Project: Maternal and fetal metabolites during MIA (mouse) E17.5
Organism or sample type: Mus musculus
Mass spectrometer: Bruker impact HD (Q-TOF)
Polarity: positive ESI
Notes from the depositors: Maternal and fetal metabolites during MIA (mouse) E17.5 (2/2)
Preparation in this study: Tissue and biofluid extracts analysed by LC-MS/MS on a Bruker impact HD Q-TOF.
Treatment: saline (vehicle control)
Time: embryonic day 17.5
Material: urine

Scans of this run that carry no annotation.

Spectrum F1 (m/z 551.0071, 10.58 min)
(539.448,216), (538.489,133), (538.006,366), (537.771,146), (537.509,191), (537.001,999), (528.483,254), (527.992,941), (526.992,329), (499.024,129), (489.946,183), (477.071,125), (468.764,125), (438.794,137), (424.979,146), (411.860,133), (359.172,166), (340.326,137), (310.012,166), (229.922,133), (133.974,175), (117.957,200)

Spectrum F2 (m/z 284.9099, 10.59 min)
(283.151,143), (279.907,485), (265.257,202), (263.895,242), (262.895,485), (261.896,999), (259.892,279), (256.893,143), (251.912,121), (246.906,95), (245.887,121), (243.884,250), (242.290,180), (242.249,162), (233.899,136), (230.901,169), (215.915,92), (209.185,129), (183.174,99), (153.129,110), (126.126,99), (90.979,110)

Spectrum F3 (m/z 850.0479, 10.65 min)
(850.041,263), (809.006,157), (808.004,999), (676.981,57), (675.982,95), (655.980,46), (431.946,75), (411.938,54), (358.873,49), (319.929,55), (316.940,41), (245.936,115), (234.963,81), (180.975,55)

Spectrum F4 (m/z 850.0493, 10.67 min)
(850.048,406), (810.025,54), (809.004,258), (807.994,999), (766.523,40), (760.679,53), (675.978,67), (543.965,118), (534.290,51), (299.925,44), (158.965,40), (87.041,99)

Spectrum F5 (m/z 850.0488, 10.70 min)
(850.041,240), (809.002,145), (808.002,999), (693.979,41), (675.979,75), (599.473,52), (563.974,59), (319.935,53), (117.090,52), (87.041,53)

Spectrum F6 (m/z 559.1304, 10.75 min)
(559.131,999), (553.682,27), (537.661,33), (516.036,39), (448.056,43), (438.715,28), (387.265,29), (384.787,29), (355.080,27), (302.079,26), (297.078,32), (238.960,29), (227.046,97), (225.036,28), (223.060,29), (209.911,26), (185.891,39), (184.884,33), (170.081,31), (165.063,27), (155.082,27), (152.986,26)

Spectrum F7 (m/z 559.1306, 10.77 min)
(559.133,999), (556.403,43), (519.728,38), (516.318,36), (497.584,36), (461.728,40), (407.776,43), (390.859,36), (374.098,50), (373.061,36), (305.826,43), (304.003,41), (273.911,41), (227.038,38), (226.044,62), (225.058,36), (225.029,46), (224.859,34), (223.056,46), (221.131,41), (185.096,49), (116.081,38)

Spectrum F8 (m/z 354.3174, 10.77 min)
(354.318,999), (337.892,106), (332.301,189), (331.303,589), (314.292,134), (313.293,203), (299.966,221), (291.835,110), (279.979,134), (251.914,101), (225.196,180), (203.870,101), (185.129,138), (170.898,129), (165.033,106), (147.085,115), (131.091,101), (122.067,138), (111.040,124), (103.043,124), (85.045,193), (76.025,147)

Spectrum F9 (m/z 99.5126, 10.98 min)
(98.008,97), (97.010,999), (88.005,250), (87.003,57)

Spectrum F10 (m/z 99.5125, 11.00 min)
(98.011,54), (97.009,999), (89.000,61), (88.006,322)

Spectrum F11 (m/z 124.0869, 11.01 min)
(124.088,999), (115.964,49)

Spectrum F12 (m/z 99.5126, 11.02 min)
(98.010,179), (97.010,999), (89.953,80), (88.004,224)

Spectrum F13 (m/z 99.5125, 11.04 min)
(98.009,183), (97.076,50), (97.010,999), (89.003,142), (88.005,230)

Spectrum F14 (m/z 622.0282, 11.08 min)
(622.028,999), (620.391,98), (619.364,177), (577.992,65), (574.353,74), (573.365,103), (558.028,74), (555.698,74), (547.690,83), (540.004,124), (448.722,71), (406.943,62), (374.871,68), (305.959,68), (302.218,109), (293.156,68), (284.816,86), (238.037,98), (235.011,77), (186.011,92), (185.111,80), (77.034,95)

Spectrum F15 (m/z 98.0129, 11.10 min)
(98.012,999), (88.005,849)

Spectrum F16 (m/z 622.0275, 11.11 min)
(622.028,999), (620.285,61), (619.376,253), (541.015,102), (520.738,66), (451.441,79), (432.719,89), (413.975,89), (387.147,92), (382.820,61), (362.991,64), (350.953,92), (346.791,59), (333.001,74), (280.848,102), (266.935,66), (235.034,84), (221.033,77), (215.145,69), (205.991,61), (190.905,102), (117.089,59)

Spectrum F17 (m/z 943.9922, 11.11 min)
(943.990,999), (903.055,86), (877.501,94), (839.490,90), (814.508,86), (678.255,90), (646.532,115), (632.632,74), (619.763,102), (606.634,98), (587.521,86), (568.753,86), (556.605,82), (515.146,102), (511.362,78), (506.832,115), (444.717,94), (385.236,70), (268.817,74), (245.993,70), (220.983,102), (203.129,82)

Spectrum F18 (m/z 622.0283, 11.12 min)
(622.028,999), (619.351,256), (602.708,87), (555.962,99), (476.013,87), (455.992,79), (416.952,73), (414.957,76), (385.716,67), (369.978,64), (350.926,73), (349.964,76), (290.936,82), (274.932,111), (255.151,73), (243.941,131), (227.923,84), (207.018,64), (190.901,163), (171.008,70), (157.116,67), (121.014,70)

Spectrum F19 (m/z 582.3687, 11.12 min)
(582.369,999), (580.390,124), (579.888,63), (579.846,20), (579.548,34), (562.755,23), (560.355,27), (559.372,20), (390.745,23), (342.206,24), (341.186,28), (326.799,21), (320.234,26), (267.100,24), (258.905,30), (258.166,67), (229.003,30), (190.898,24), (161.000,25), (99.074,28), (87.045,62), (80.944,36)

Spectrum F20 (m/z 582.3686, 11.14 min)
(582.366,999), (580.381,43), (579.886,114), (579.388,35), (560.687,20), (559.844,21), (559.206,32), (531.310,19), (517.701,21), (488.322,32), (473.267,20), (411.760,23), (399.235,32), (388.739,25), (331.296,20), (302.865,23), (283.276,18), (258.150,23), (203.123,22), (131.036,28), (129.057,36), (87.044,105)

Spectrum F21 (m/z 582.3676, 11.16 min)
(582.367,999), (580.399,36), (579.899,48), (579.169,22), (566.619,26), (559.367,22), (532.207,22), (530.733,22), (518.673,23), (429.273,38), (420.713,22), (330.717,22), (303.175,30), (297.112,27), (287.688,23), (287.188,33), (229.146,55), (200.119,25), (184.097,21), (159.009,30), (111.022,35), (87.043,75)

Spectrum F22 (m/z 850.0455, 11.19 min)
(850.049,347), (808.998,191), (807.999,999), (675.982,86), (655.972,52), (299.925,78), (256.968,42), (87.043,43)

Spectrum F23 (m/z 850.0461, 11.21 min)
(850.042,186), (809.000,174), (808.002,999), (695.985,50), (693.990,43), (676.966,46), (675.989,95), (543.972,54), (337.934,41), (319.919,43), (232.967,40)

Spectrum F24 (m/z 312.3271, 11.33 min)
(312.330,999), (310.305,40), (293.288,69), (272.967,53), (271.162,69), (270.276,98), (269.074,77), (204.890,56), (181.063,77), (173.001,58), (115.961,56), (97.101,50), (85.103,61), (83.082,74)

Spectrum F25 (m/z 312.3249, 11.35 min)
(312.323,999), (310.249,57), (305.707,38), (275.236,38), (271.279,52), (270.280,57), (252.876,30), (249.187,63), (156.179,82), (88.072,63)

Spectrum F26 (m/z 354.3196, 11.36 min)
(354.319,999), (351.834,52), (350.335,73), (349.310,124), (348.836,52), (348.262,70), (332.306,344), (331.304,906), (331.245,52), (313.295,176), (301.812,52), (251.224,60), (244.037,70), (234.900,60), (147.100,52), (137.126,58), (133.970,75), (119.080,58), (117.070,70), (99.060,238), (93.041,52), (75.024,62)

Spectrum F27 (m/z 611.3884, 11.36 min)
(611.390,999), (609.417,83), (609.369,20), (609.267,19), (608.918,118), (603.101,19), (589.360,20), (588.884,18), (588.381,21), (546.167,29), (458.981,19), (319.174,21), (315.197,20), (313.202,26), (288.195,21), (285.894,23), (240.166,19), (218.155,20), (203.129,21), (200.088,22), (163.116,19), (87.045,142)

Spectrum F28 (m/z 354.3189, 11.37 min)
(354.317,999), (352.217,84), (350.330,72), (349.310,171), (340.143,67), (333.830,99), (332.305,284), (331.923,65), (331.304,929), (328.905,82), (314.291,77), (313.302,99), (313.282,79), (231.215,82), (131.089,149), (127.152,118), (121.067,70), (117.069,96), (113.079,63), (97.099,70), (85.093,77), (77.008,118)

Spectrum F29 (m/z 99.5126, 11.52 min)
(98.005,208), (97.125,166), (97.059,59), (97.010,999), (96.984,94), (92.950,87), (88.003,381)

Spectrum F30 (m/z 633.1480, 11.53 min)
(633.152,999), (448.119,22), (447.125,26), (431.089,23), (373.102,103), (372.103,23), (371.101,44), (361.023,22), (357.070,58), (356.064,32), (355.071,49), (303.030,23), (301.060,57), (299.061,30), (298.077,40), (285.002,29), (227.041,30), (226.049,28), (225.057,60), (224.063,41), (223.061,70), (87.044,29)

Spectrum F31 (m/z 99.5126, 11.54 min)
(98.009,206), (97.010,999), (96.012,89), (94.950,49), (88.004,192), (87.000,80)

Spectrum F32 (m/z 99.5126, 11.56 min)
(97.957,45), (97.010,999), (96.014,56), (92.952,81), (90.004,70), (88.005,207), (87.989,59), (74.937,84)

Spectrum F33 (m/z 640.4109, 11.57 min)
(640.409,999), (638.427,94), (638.135,22), (638.066,17), (637.935,96), (637.879,14), (618.001,15), (617.907,15), (524.172,17), (507.689,13), (475.285,13), (466.386,16), (425.732,23), (423.070,13), (316.205,13), (296.193,13), (200.117,15), (191.015,12), (183.110,13), (176.996,20), (87.043,67), (81.033,19)

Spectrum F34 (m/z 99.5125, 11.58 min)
(97.010,999), (88.027,82), (88.004,181), (79.000,85)

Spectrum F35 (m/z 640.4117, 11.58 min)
(640.409,999), (638.442,89), (638.393,20), (637.926,90), (637.668,21), (617.918,17), (617.394,21), (590.026,22), (535.642,15), (484.788,18), (424.746,17), (400.250,18), (288.281,18), (258.160,25), (208.105,16), (203.128,17), (171.012,21), (155.018,21), (141.066,19), (139.070,17), (137.008,21), (87.045,98)

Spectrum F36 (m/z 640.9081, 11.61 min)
(640.909,999), (638.907,56), (638.441,44), (637.975,63), (637.927,207), (632.733,34), (618.425,26), (588.389,44), (576.670,24), (547.638,27), (403.268,24), (391.295,41), (316.208,30), (255.152,30), (229.143,50), (200.121,25), (171.013,32), (158.957,24), (147.027,22), (137.010,26), (117.084,25), (87.046,107)

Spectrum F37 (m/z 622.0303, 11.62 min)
(622.026,999), (620.360,100), (619.410,68), (619.371,141), (618.878,78), (573.605,53), (541.571,53), (541.005,57), (468.844,57), (455.986,61), (438.769,59), (354.295,59), (274.187,82), (246.924,78), (244.933,57), (224.984,53), (184.070,68), (175.132,57), (173.119,80), (153.007,70), (99.070,63), (87.044,65)

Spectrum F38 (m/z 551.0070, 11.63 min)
(549.496,148), (539.511,199), (538.501,169), (538.002,199), (536.991,330), (529.999,224), (529.503,224), (528.504,186), (528.441,190), (528.237,135), (527.991,999), (526.511,241), (524.935,127), (482.493,119), (417.769,157), (384.748,131), (323.034,140), (256.975,140), (190.901,199), (177.113,123), (115.960,135), (95.009,241)

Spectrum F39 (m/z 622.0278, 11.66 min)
(622.027,999), (619.366,482), (566.816,95), (558.135,80), (539.936,77), (510.713,92), (477.987,77), (415.994,86), (404.749,89), (386.986,80), (350.951,77), (332.194,95), (329.909,132), (296.837,83), (291.931,118), (269.940,112), (264.950,103), (221.943,75), (206.915,80), (185.974,80), (164.013,86), (131.087,95)

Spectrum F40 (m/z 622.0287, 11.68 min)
(622.025,999), (620.309,78), (619.363,169), (605.283,67), (598.759,78), (574.388,80), (558.018,72), (541.020,72), (398.735,70), (353.941,94), (352.935,67), (349.962,99), (311.955,115), (300.960,75), (288.929,75), (285.775,75), (230.886,83), (223.112,67), (204.139,91), (160.111,70), (117.957,83), (87.045,67)

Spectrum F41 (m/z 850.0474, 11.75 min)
(850.050,374), (808.998,130), (808.915,42), (808.512,42), (808.000,999), (807.910,47), (694.012,68), (675.981,71), (666.521,44), (635.960,48), (543.953,114), (531.798,45), (451.930,52), (445.133,48), (359.950,59), (320.299,48), (246.917,75)

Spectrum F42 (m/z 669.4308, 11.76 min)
(669.431,999), (667.816,19), (667.765,28), (667.725,18), (667.445,146), (667.354,24), (667.109,31), (666.954,93), (666.768,35), (666.463,18), (661.685,20), (258.164,18), (231.046,16), (208.913,18), (185.067,16), (175.128,24), (131.030,20), (88.046,21), (87.044,50), (81.033,17)

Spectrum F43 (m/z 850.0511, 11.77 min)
(850.050,467), (828.067,51), (809.003,285), (808.409,54), (807.999,999), (695.995,44), (693.981,59), (677.991,44), (675.977,206), (655.964,49), (635.974,61), (563.956,47), (543.960,92), (451.951,58), (435.981,41), (359.941,75), (339.948,86), (289.951,41), (245.933,76), (175.986,47)

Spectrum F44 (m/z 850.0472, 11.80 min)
(850.043,208), (810.016,52), (809.002,232), (808.331,42), (808.003,999), (807.886,45), (807.792,45), (792.555,45), (675.968,59), (655.961,74), (543.968,65), (227.933,42), (87.042,50)

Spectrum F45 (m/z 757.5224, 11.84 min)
(757.521,999), (755.533,97), (755.052,34), (755.005,52), (754.532,46), (747.044,33), (722.411,35), (691.907,36), (563.402,40), (561.977,48), (559.471,31), (552.679,44), (360.216,33), (325.216,30), (277.877,31), (267.183,34), (233.128,39), (226.945,36), (175.136,37), (117.091,122), (101.102,47), (87.042,31)

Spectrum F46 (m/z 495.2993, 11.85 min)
(495.294,999), (493.545,63), (492.557,41), (489.800,41), (475.382,45), (452.729,56), (451.760,108), (447.690,62), (439.753,47), (435.753,43), (433.717,50), (429.973,47), (406.662,50), (286.996,47), (284.815,63), (269.254,39), (241.026,71), (201.973,41), (196.075,41), (109.876,43), (90.976,93), (89.059,54)

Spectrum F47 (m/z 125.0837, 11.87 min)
(125.082,999), (118.962,140), (117.960,102), (116.974,732), (115.965,375), (112.956,172), (112.937,115), (102.955,159), (84.959,248)

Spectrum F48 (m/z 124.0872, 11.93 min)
(124.085,999), (116.972,52), (115.963,38), (100.002,58), (83.060,36)

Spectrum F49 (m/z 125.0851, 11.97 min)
(117.957,151), (116.972,999), (115.965,539), (84.047,158)

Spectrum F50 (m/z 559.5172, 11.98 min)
(559.520,999), (557.442,159), (557.389,52), (511.680,41), (482.654,38), (395.056,38), (362.923,48), (347.795,68), (317.054,39), (299.230,41), (298.831,38), (297.089,52), (281.007,36), (278.184,36), (271.180,39), (265.060,36), (264.190,66), (247.043,38), (196.986,36), (184.889,73), (115.077,61), (80.950,39)

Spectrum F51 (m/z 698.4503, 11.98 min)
(698.453,999), (696.476,143), (695.975,247), (695.196,13), (675.952,32), (675.449,44), (559.508,11), (533.329,13), (475.302,11), (417.273,11), (343.777,11), (316.206,12), (287.189,14), (276.839,23), (261.179,18), (258.158,16), (257.843,15), (229.142,19), (200.120,12), (117.963,12), (101.091,12), (87.044,94)

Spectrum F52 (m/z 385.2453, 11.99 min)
(385.245,999), (383.310,112), (383.272,363), (383.206,99), (383.001,108), (342.205,91), (338.340,285), (320.803,99), (274.118,99), (273.119,506), (253.081,134), (243.111,95), (235.873,99), (180.979,99), (171.022,91), (163.997,104), (162.905,95), (161.972,108), (160.984,108), (118.978,91), (117.978,99), (102.012,242)

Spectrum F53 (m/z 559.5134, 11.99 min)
(559.520,999), (557.428,115), (557.345,36), (556.420,34), (556.367,37), (514.784,41), (507.795,36), (486.267,36), (474.748,33), (460.561,60), (420.977,33), (344.764,36), (342.776,55), (303.829,36), (299.020,34), (288.867,49), (284.834,34), (283.151,45), (211.043,37), (184.890,52), (117.088,36), (95.050,52)

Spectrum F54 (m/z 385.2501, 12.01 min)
(383.441,271), (383.280,407), (383.253,493), (383.220,333), (383.193,271), (358.807,234), (355.780,222), (341.153,247), (338.335,900), (327.136,234), (306.861,296), (301.100,259), (275.130,382), (273.120,999), (268.265,234), (193.025,308), (160.993,913), (149.140,358), (144.985,259), (129.073,321), (120.977,296), (102.002,333)

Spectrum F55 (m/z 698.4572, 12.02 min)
(698.450,999), (696.906,12), (696.587,15), (696.476,115), (696.374,13), (696.050,12), (695.974,207), (695.893,19), (675.951,28), (675.444,48), (534.651,12), (531.329,16), (475.296,24), (433.676,11), (345.231,17), (316.216,12), (257.166,14), (229.141,41), (203.123,36), (200.101,14), (175.129,15), (87.045,64)

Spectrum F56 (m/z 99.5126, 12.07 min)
(98.010,73), (97.009,999), (88.004,239), (78.993,54)

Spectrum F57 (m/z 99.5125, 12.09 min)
(99.511,999), (97.511,120), (97.009,614), (89.001,116), (88.508,153), (88.007,182)

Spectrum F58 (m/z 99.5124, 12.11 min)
(97.009,999), (92.948,65), (89.000,70), (88.007,357), (87.990,129), (74.939,82)

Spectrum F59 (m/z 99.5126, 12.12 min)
(98.004,55), (97.009,999), (88.004,143), (87.983,48), (83.084,65)

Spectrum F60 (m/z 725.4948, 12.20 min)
(725.492,999), (723.419,147), (722.511,180), (705.471,297), (705.352,147), (704.966,114), (704.479,261), (686.437,304), (685.452,411), (675.467,118), (529.338,124), (475.297,170), (439.203,121), (374.757,140), (374.258,268), (324.798,127), (316.196,157), (258.163,176), (203.127,137), (200.118,202), (87.044,457), (81.028,114)
